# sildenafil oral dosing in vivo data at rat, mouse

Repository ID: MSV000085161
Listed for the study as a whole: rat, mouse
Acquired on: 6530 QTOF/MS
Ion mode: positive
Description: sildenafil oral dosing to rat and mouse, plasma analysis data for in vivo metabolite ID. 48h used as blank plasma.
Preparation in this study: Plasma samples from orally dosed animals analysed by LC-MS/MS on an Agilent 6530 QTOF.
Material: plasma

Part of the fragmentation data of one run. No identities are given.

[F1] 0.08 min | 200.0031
**> 20 %** 100.934, 102.969, 112.895, 113.961, 115.977, 117.049, 120.954, 122.942, 128.866, 130.055, 144.031, 147.015, 169.856, 170.101, 172.937, 187.978
**5–20 %** 112.959, 168.065

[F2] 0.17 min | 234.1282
**> 20 %** 111.079, 116.989, 134.893
**5–20 %** 100.928, 101.056, 107.084, 109.067, 114.010, 116.924, 117.072, 127.854, 136.901, 139.079, 146.014, 152.901, 158.093, 159.044, 177.041

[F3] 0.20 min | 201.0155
**> 20 %** 100.928, 100.958, 105.061, 111.967, 113.961, 115.047, 123.076, 131.027, 139.951, 149.963
**5–20 %** 101.070, 102.885, 110.099, 115.073, 116.046, 120.957, 130.895, 146.081

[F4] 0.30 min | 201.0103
**> 20 %** 100.936, 103.061, 104.057, 106.947, 107.084, 112.058, 113.961, 113.985, 118.921, 121.059, 122.936, 145.065, 159.101, 162.126, 171.851, 174.083, 174.116, 182.895

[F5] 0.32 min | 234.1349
**> 20 %** 100.930, 105.068, 107.074, 131.045, 134.890, 136.892, 162.827
**5–20 %** 108.068, 116.997, 117.063, 118.918, 122.937, 143.030, 148.904, 148.930, 158.108, 164.095, 175.907

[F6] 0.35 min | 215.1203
**> 20 %** 100.934, 103.048, 105.067, 106.938, 107.086, 114.983, 116.054, 117.987, 121.064, 122.074, 122.942, 123.077, 127.024, 129.068, 131.075, 132.942, 133.069, 133.916

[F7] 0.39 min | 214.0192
**> 20 %** 107.090, 116.059, 120.913, 121.065, 122.023, 122.949, 131.051, 131.934, 135.990, 136.894, 138.985, 139.021, 139.056, 158.088, 173.090, 182.092, 184.064
**5–20 %** 191.897

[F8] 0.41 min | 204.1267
**> 20 %** 100.964, 101.022, 102.045, 102.997, 107.073, 114.960, 116.994, 117.069, 118.917, 121.088, 130.036, 130.888, 132.067, 138.987, 151.044, 169.027, 172.110
**5–20 %** 152.047

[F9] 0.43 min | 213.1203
**> 20 %** 100.929, 103.056, 104.956, 109.063, 109.100, 114.060, 114.984, 115.046, 115.071, 122.938, 124.906, 127.030, 131.932, 133.922, 140.097, 142.061, 170.036, 196.045

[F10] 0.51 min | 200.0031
**> 20 %** 100.930, 103.031, 109.063, 113.973, 116.927, 116.976, 119.968, 120.067, 120.949, 122.936, 129.009, 129.064, 131.122, 132.890, 134.889, 135.979, 184.096, 186.094

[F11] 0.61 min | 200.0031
**> 20 %** 100.932, 101.081, 103.047, 107.071, 107.099, 112.880, 112.966, 112.999, 114.016, 114.985, 116.980, 122.946, 122.969, 127.042, 127.061, 128.871, 129.053, 144.052

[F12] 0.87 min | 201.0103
**> 20 %** 100.930, 103.051, 103.075, 104.045, 108.045, 112.042, 113.961, 117.051, 120.954, 132.899, 144.090, 146.093, 146.887
**5–20 %** 112.078, 115.975, 130.892, 169.821, 184.845

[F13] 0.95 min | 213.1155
**> 20 %** 100.926, 101.930, 106.960, 109.063, 109.098, 109.966, 115.055, 116.988, 120.889, 120.950, 120.990, 129.978, 131.927, 140.051, 152.896, 157.060, 168.039, 168.103

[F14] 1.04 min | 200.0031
**> 20 %** 100.930, 108.040, 110.068, 110.977, 112.052, 112.967, 116.061, 120.953, 144.074, 156.084, 159.104, 174.128
**5–20 %** 102.031, 105.027, 111.023, 112.987, 136.967, 181.786

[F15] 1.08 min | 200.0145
**> 20 %** 107.084, 108.046, 110.069, 111.957, 117.043, 118.933, 120.076, 120.098, 120.949, 121.063, 127.010, 130.895, 142.882, 142.917, 154.081, 159.057, 169.092, 172.053

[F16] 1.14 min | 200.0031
**> 20 %** 100.071, 100.936, 102.030, 108.041, 108.060, 112.880, 112.966, 120.948, 120.974, 130.061, 144.907, 172.114, 172.145
**5–20 %** 102.935, 103.055, 111.059, 145.075, 171.065

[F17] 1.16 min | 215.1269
**> 20 %** 100.931, 102.009, 117.044, 118.053, 118.088, 120.079, 123.080, 127.908, 127.965, 133.922, 141.043, 144.074, 145.095, 146.091, 159.100, 172.115, 179.958, 189.016

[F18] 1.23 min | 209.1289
**> 20 %** 104.947, 105.032, 105.068, 106.060, 107.050, 107.088, 108.080, 116.989, 118.921, 119.978, 120.081, 121.085, 134.891, 136.072, 138.962, 145.079, 152.044, 161.078

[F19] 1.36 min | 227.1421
**> 20 %** 100.949, 100.988, 101.028, 119.087, 138.964, 186.137
**5–20 %** 105.070, 106.949, 107.084, 109.060, 110.970, 118.916, 118.975, 122.039, 123.076, 134.901, 136.107, 161.039

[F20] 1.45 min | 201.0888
**> 20 %** 102.942, 112.112, 119.039
**5–20 %** 107.929, 108.051, 109.034, 113.112, 113.128, 117.046, 118.986, 120.059, 132.031, 136.064, 138.951, 142.931, 156.080, 174.875, 185.898

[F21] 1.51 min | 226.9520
**> 20 %** 110.069
**5–20 %** 100.946, 108.956, 108.982, 110.005, 110.106, 118.155, 131.032, 138.110, 147.999, 161.036, 170.142, 207.174

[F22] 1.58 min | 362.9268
**> 20 %** 131.996, 159.053, 164.921, 169.984
**5–20 %** 150.044, 166.913, 177.034, 180.896, 187.033, 191.079, 197.027, 197.166, 245.175, 278.285, 289.238, 289.298, 305.955, 312.811

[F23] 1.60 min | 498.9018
**> 20 %** 158.960, 169.985, 191.040, 191.074
**5–20 %** 104.108, 120.006, 159.023, 160.027, 164.918, 170.980, 171.990, 177.062, 180.893, 200.040, 205.088, 221.014, 261.932
**≤ 5 %** 173.964

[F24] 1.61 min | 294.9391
**> 20 %** 100.926, 104.105, 104.142, 120.005, 169.993, 238.932
**5–20 %** 101.003, 114.110, 115.035, 119.003, 120.049, 122.013, 161.821, 180.898, 223.844, 240.079, 267.168, 269.954

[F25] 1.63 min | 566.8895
**> 20 %** 134.020, 138.907, 140.904, 150.015, 160.031, 169.983, 191.040, 196.864, 198.866, 200.861, 206.891, 207.023, 208.890, 254.825, 256.823
**5–20 %** 120.005, 162.049, 200.040

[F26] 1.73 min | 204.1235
**> 20 %** 102.089, 129.080, 130.079, 144.104
**5–20 %** 101.140, 102.132, 103.035, 103.077, 121.089, 129.140, 135.944, 136.088, 147.085, 149.195, 159.053, 167.834

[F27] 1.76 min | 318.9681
**> 20 %** 112.960, 154.968
**5–20 %** 105.010, 113.009, 118.094, 140.061, 142.974, 144.102, 144.155, 155.990, 156.968, 158.122, 158.961, 162.013, 162.039, 164.927, 204.148, 220.929

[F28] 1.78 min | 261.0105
**> 20 %** 100.036, 100.922, 104.104, 105.860, 114.994, 118.085, 118.112, 120.079, 132.094, 144.042, 144.101, 161.093, 171.091, 173.068, 198.089, 215.134, 219.079, 219.110

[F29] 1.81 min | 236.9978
**> 20 %** 102.033, 103.053, 120.081
**5–20 %** 105.001, 106.064, 112.098, 118.023, 120.120, 129.069, 147.103, 154.835, 157.067, 162.052, 166.068, 176.980, 226.879

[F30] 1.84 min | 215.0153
**> 20 %** 105.068, 107.069, 117.064, 119.052, 119.076, 121.080, 131.056, 133.916, 134.843, 155.069, 160.108, 169.080, 201.101
**5–20 %** 120.087, 125.964, 130.073, 134.882, 201.154

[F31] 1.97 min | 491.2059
**> 20 %** 100.099, 164.921, 310.138, 473.192
**5–20 %** 162.060, 166.921, 169.979, 180.898, 210.045, 281.102, 282.106, 297.108, 306.848, 311.141, 328.145, 375.106, 474.203, 491.207

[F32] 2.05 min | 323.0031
**> 20 %** 102.951, 112.971, 114.941, 114.998, 117.011, 120.080, 126.952, 129.001, 136.055, 142.950, 149.016, 149.919, 158.999, 159.064, 164.915, 178.882, 197.065, 223.115

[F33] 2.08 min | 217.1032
**> 20 %** 101.015, 103.904, 103.924, 110.058, 111.077, 114.996, 115.056, 118.012, 121.084, 126.995, 128.055, 136.079, 136.875, 145.099, 154.988, 158.089, 173.110, 186.062

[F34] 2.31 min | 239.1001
**> 20 %** 103.048, 103.969, 104.044, 105.064, 107.053, 110.097, 111.887, 117.051, 118.930, 122.940, 123.975, 125.063, 133.901, 135.076, 140.057, 143.022, 168.050, 223.119

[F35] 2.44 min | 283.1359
**> 20 %** 105.072, 111.041, 113.958, 117.072, 119.011, 119.043, 120.916, 124.004, 125.960, 130.057, 131.080, 133.910, 140.962, 145.058, 156.922, 157.081, 179.012
**5–20 %** 100.929

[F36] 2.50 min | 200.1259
**> 20 %** 100.931, 102.970, 103.048, 104.052, 104.073, 105.961, 110.055, 112.962, 113.004, 115.053, 116.976, 122.947, 127.041, 128.059, 130.066, 132.045, 137.962, 156.013

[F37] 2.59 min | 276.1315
**> 20 %** 105.072, 107.051, 107.085, 108.052, 108.076, 113.965, 115.040, 115.962, 117.069, 121.064, 125.039, 135.080, 155.061
**5–20 %** 109.097, 111.043, 112.986, 114.983, 134.896

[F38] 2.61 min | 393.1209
**> 20 %** 105.044, 107.086, 109.974, 123.053, 132.073, 136.049, 137.057, 149.093, 166.974, 170.027, 172.002, 211.084, 263.091, 267.094, 280.082, 282.104, 285.047, 329.083

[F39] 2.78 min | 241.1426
**> 20 %** 100.930, 106.961, 107.045, 108.064, 110.095, 112.968, 113.960, 115.971, 117.065, 118.920, 119.090, 121.100, 123.078, 126.126, 129.062, 136.091, 139.080, 156.095

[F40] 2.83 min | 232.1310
**> 20 %** 100.954, 105.072, 106.069, 107.063, 109.059, 109.928, 110.975, 111.085, 113.958, 121.092, 133.043, 134.892, 140.946, 144.079, 154.077, 193.070, 218.071, 218.097

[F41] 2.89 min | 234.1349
**> 20 %** 103.049, 107.073, 115.055, 116.973, 117.074, 132.075, 133.059, 134.889, 139.071, 198.135
**5–20 %** 105.032, 108.040, 109.085, 128.048, 130.965, 135.078, 146.095, 162.094

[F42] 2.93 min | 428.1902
**> 20 %** 116.967, 125.092, 126.968, 132.084, 136.064, 153.001, 156.864, 167.072, 167.940, 168.868, 187.991, 193.017, 196.008, 203.815, 208.996, 278.795, 278.829, 312.188

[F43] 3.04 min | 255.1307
**> 20 %** 105.070, 106.073, 107.049, 107.082, 109.064, 109.868, 111.053, 111.080, 111.961, 112.046, 115.053, 118.985, 122.984, 133.063, 135.003, 136.984, 152.065, 165.061

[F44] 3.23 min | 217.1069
**> 20 %** 103.052, 103.082, 105.067, 107.113, 109.068, 115.051, 117.067, 118.921, 119.088, 120.080, 121.058, 127.889, 130.058, 134.895, 140.951, 146.093, 152.056, 159.107

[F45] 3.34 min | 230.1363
**> 20 %** 100.935, 100.964, 102.951, 102.989, 103.048, 105.069, 109.067, 109.098, 114.951, 114.969, 115.053, 117.063, 120.974, 121.059, 132.055, 132.080, 134.896, 209.054

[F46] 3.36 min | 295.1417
**> 20 %** 100.928, 101.057, 114.959, 118.914, 120.968, 121.027, 123.007, 134.098, 134.880, 136.932, 167.855, 173.019, 176.908, 179.028, 181.906, 190.087, 193.985, 194.059

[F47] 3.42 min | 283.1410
**> 20 %** 115.028, 116.998, 120.948, 121.016, 121.058, 123.076, 133.907, 134.889, 138.916, 139.071, 139.092, 141.088, 146.093, 156.044, 172.115, 191.061, 194.058, 199.072

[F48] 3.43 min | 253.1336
**> 20 %** 105.069, 107.081, 116.059, 117.072, 121.100, 122.090, 122.113, 123.074, 125.000, 126.980, 134.092, 134.886, 137.100, 145.057, 151.918, 165.061, 212.096, 218.994

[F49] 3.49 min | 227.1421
**> 20 %** 100.933, 100.955, 106.915, 107.049, 108.971, 109.063, 109.095, 112.985, 115.049, 118.081, 120.972, 124.083, 138.084, 140.952, 149.891, 152.894, 153.056, 155.062

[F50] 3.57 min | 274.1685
**> 20 %** 107.099, 109.064, 111.005, 112.944, 118.994, 120.084, 121.098, 128.078, 131.089, 132.903, 135.079, 135.120, 137.090, 146.917, 147.071, 147.892, 148.902, 246.081

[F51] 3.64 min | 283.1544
**> 20 %** 103.031, 105.063, 109.058, 110.992, 112.969, 117.010, 118.924, 119.088, 121.093, 123.074, 136.995, 149.101, 161.087, 167.021, 174.864, 177.060, 178.876, 200.144

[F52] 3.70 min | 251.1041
**> 20 %** 104.053, 118.064, 120.045, 146.058
**5–20 %** 102.981, 105.065, 115.047, 116.067, 119.076, 120.004, 123.055, 128.044, 130.062, 132.044, 133.041, 134.891, 147.067, 235.078

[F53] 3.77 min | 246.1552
**> 20 %** 100.937, 105.072, 107.087, 108.054, 109.073, 111.080, 112.970, 113.914, 117.054, 119.090, 120.088, 123.075, 123.115, 134.067, 140.953, 145.077, 147.083, 204.131

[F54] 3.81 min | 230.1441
**> 20 %** 109.105, 130.065
**5–20 %** 100.926, 103.051, 105.068, 107.053, 109.061, 121.059, 128.945, 129.063, 131.927, 132.904, 134.888
**≤ 5 %** 101.931, 120.083, 131.085, 162.899, 169.994

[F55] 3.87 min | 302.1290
**> 20 %** 105.067, 107.082, 109.061, 113.969, 118.922, 118.944, 120.885, 123.078, 125.062, 133.113, 139.017, 149.093, 152.988, 156.882, 161.067, 181.965, 222.125, 255.769

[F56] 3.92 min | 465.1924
**> 20 %** 281.103, 282.106, 297.094, 309.132, 310.143, 390.108, 416.138, 447.186
**5–20 %** 116.071, 138.057, 233.039, 236.076, 238.072, 241.131, 308.116, 390.174, 393.948, 404.138

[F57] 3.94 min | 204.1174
**> 20 %** 103.053, 106.063, 107.045, 130.064, 131.079
**5–20 %** 100.937, 102.044, 102.943, 109.062, 117.060, 120.073, 127.069, 132.033, 145.033, 145.091, 162.120, 176.044, 178.049

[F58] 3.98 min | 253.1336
**> 20 %** 109.067, 115.047, 116.991, 117.017, 125.099, 131.079, 133.103, 134.893, 138.929, 144.052, 144.081, 146.078, 149.089, 154.066, 170.050, 194.092, 201.833, 204.906

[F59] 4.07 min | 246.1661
**> 20 %** 100.931, 100.961, 102.029, 103.029, 105.073, 107.083, 109.067, 115.056, 115.982, 120.948, 121.098, 129.065, 135.051, 135.083, 144.951, 145.067, 172.102, 187.063

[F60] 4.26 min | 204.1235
**> 20 %** 103.052, 115.053, 117.058, 118.062, 130.065
**5–20 %** 100.930, 101.032, 110.041, 112.952, 115.024, 129.068, 132.040, 132.085, 137.038, 141.059, 144.079, 145.082, 158.068

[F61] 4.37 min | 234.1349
**> 20 %** 105.073, 105.992, 106.070, 107.053, 107.086, 114.945, 115.070, 116.990, 121.064, 121.099, 125.094, 129.063, 130.897, 131.054, 134.095, 134.893, 135.080, 161.106

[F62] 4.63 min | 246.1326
**> 20 %** 100.930, 102.047, 105.057, 107.078, 109.066, 111.080, 117.052, 118.064, 120.074, 123.083, 130.064, 132.087, 135.054, 136.044, 146.014, 160.046, 170.073, 225.075

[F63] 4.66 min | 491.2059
**> 20 %** 100.099, 281.104, 297.105, 310.141, 311.149, 473.200, 474.199
**5–20 %** 255.093, 282.104, 283.125, 284.128, 295.118, 309.140, 327.152, 374.088, 375.116, 376.117, 491.204

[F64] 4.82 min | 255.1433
**> 20 %** 105.073, 108.986, 109.061, 109.106, 110.989, 111.045, 111.080, 115.052, 116.993, 118.914, 119.083, 120.949, 121.078, 133.100, 138.966, 139.089, 150.980, 160.105

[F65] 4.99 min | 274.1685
**> 20 %** 100.931, 100.958, 105.069, 109.065, 109.103, 111.060, 113.964, 117.067, 119.082, 120.948, 121.064, 128.974, 140.962, 146.959, 153.033, 171.975, 172.955, 174.952

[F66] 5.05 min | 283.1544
**> 20 %** 112.058, 116.966, 118.912, 119.079, 123.075, 128.061, 130.925, 135.009, 136.868, 137.087, 156.881, 163.104, 165.086, 167.999, 170.031, 172.079, 187.106, 200.914

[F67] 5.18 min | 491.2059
**> 20 %** 100.099, 281.111, 285.018, 309.135, 365.176, 380.981, 473.186
**5–20 %** 126.985, 171.048, 198.125, 283.119, 299.212, 311.145, 327.088, 343.741, 378.113, 474.190, 487.196

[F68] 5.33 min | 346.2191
**> 20 %** 111.913, 121.094, 135.103, 136.928, 140.915, 149.097, 157.888, 161.051, 165.073, 173.989, 181.089, 186.004, 189.054, 191.111, 211.927, 225.085, 227.842, 312.770

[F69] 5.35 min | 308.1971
**> 20 %** 108.033, 110.054, 111.991, 122.092, 123.059, 134.884, 140.064, 140.935, 145.912, 148.989, 154.108, 159.893, 196.130, 200.923, 230.156
**5–20 %** 111.084, 122.128, 168.133

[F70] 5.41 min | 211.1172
**> 20 %** 100.929, 104.047, 104.954, 105.031, 105.073, 105.107, 105.958, 105.989, 109.060, 109.926, 114.029, 117.052, 121.070, 126.036, 132.055, 134.892, 136.923, 137.070

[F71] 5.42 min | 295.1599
**> 20 %** 105.070, 106.987, 118.918, 121.099, 122.101, 122.981, 124.110, 131.083, 136.934, 151.023, 152.895, 160.082, 162.914, 175.079, 175.109, 194.068, 202.909, 241.065

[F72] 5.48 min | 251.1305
**> 20 %** 105.068, 109.982, 116.062, 116.993, 117.063, 119.005, 119.082, 122.054, 122.104, 126.051, 127.047, 129.879, 130.003, 133.903, 134.893, 146.091, 155.090, 163.992

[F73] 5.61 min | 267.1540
**> 20 %** 101.020, 102.029, 103.894, 105.069, 108.088, 109.017, 109.061, 115.049, 116.996, 117.071, 120.079, 128.938, 131.075, 134.887, 147.080, 148.915, 153.067, 210.123

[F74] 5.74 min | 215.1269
**> 20 %** 100.080, 100.925, 100.948, 102.092, 102.112, 103.056, 105.003, 106.941, 107.084, 116.048, 117.068, 118.068, 119.082, 122.959, 123.080, 130.064, 134.061, 172.113
